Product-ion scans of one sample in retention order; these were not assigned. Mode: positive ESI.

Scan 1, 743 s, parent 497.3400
184.115 33
478.656 100
479.406 27

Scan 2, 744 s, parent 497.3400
478.684 100
479.532 61

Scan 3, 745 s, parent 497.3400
184.129 40
478.675 100
479.389 25

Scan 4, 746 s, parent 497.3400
478.677 100
479.454 45

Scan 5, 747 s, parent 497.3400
185.086 7
479.394 100

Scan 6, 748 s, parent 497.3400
478.659 100
479.398 28

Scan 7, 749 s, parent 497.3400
185.122 7
479.580 100

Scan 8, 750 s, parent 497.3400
478.584 100
479.437 31

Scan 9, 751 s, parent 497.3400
478.682 100
479.453 45

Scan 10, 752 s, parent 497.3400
185.076 9
479.365 100
480.010 4

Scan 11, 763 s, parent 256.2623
83.114 10
88.107 100
97.124 9
102.081 98
116.111 43
130.163 21
144.129 18
172.193 14
200.196 13
214.182 11

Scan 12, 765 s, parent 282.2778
135.152 9
149.122 10
163.187 9
177.202 6
184.215 5
191.209 6
198.180 5
212.229 5
247.299 84
265.327 100

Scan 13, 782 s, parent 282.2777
97.120 6
135.146 7
149.097 11
163.172 8
177.186 7
184.193 5
191.151 5
198.194 5
247.305 82
265.318 100

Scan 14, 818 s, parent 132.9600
87.117 7
88.069 6
88.963 89
101.029 100
105.085 12

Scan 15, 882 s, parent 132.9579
86.115 6
86.994 11
88.124 7
88.982 100
101.029 82
105.064 7

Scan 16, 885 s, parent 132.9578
87.077 13
88.032 5
88.972 100
101.050 74

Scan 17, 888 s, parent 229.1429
111.079 7
129.101 37
141.089 5
147.060 48
193.114 10
196.999 8
199.008 7
211.121 100

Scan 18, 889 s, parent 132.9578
87.051 11
88.088 7
88.969 100
101.036 75
105.096 10

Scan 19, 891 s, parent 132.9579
88.015 6
89.008 100
101.044 75
105.129 8

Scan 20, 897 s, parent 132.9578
87.010 11
87.995 6
88.959 100
101.004 67
105.130 8

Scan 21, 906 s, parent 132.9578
87.091 10
88.053 6
88.954 100
101.006 63
105.069 8

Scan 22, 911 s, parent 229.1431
111.106 6
129.102 36
141.107 4
147.098 48
187.119 4
193.143 12
197.027 9
198.902 6
211.142 100
211.909 5

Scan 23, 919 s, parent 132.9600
87.113 12
88.100 5
88.987 100
101.043 72

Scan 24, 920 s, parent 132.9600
87.089 9
88.989 100
101.057 69
105.097 11

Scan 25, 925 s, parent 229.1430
83.117 4
111.127 8
129.100 37
147.065 46
193.143 12
197.116 8
199.011 6
211.147 100

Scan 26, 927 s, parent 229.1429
111.104 6
129.103 36
147.097 48
193.128 12
197.015 8
199.027 6
211.116 100

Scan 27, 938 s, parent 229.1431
111.095 8
129.101 41
141.068 4
147.070 44
193.081 11
197.007 8
198.997 6
211.131 100

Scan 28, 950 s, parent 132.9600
87.008 10
88.081 5
88.981 100
101.019 50
105.122 6

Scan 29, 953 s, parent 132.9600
86.055 4
87.014 10
88.996 100
101.035 52
105.119 6

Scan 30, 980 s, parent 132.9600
86.107 5
87.025 10
88.026 4
88.957 100
101.029 45
105.041 7

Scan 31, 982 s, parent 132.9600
87.024 11
89.005 100
101.078 37
105.139 4

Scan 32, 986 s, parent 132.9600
87.010 11
88.980 100
101.023 40
105.020 5

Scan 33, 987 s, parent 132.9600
87.072 10
88.995 100
101.032 42
105.070 5

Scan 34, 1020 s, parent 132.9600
86.120 5
87.022 10
88.973 100
100.999 29
105.115 5

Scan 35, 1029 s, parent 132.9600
87.051 10
88.993 100
101.030 31

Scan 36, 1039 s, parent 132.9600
86.082 6
87.032 12
88.971 100
101.046 32
105.053 5

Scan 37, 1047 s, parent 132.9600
87.097 12
88.993 100
100.995 32
105.089 6

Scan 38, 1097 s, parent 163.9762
118.007 20
131.970 100
133.958 54
136.116 4

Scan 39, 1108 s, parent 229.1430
111.115 7
129.103 34
147.097 40
193.132 12
196.993 6
211.133 100

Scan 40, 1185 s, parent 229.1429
111.098 8
129.100 37
141.127 5
147.066 45
193.125 11
197.087 5
211.133 100

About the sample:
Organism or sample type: Homo sapiens
MS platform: LTQ Orbitrap Velos (Thermo Scientific)
Sample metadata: material: maternal plasma
Dataset: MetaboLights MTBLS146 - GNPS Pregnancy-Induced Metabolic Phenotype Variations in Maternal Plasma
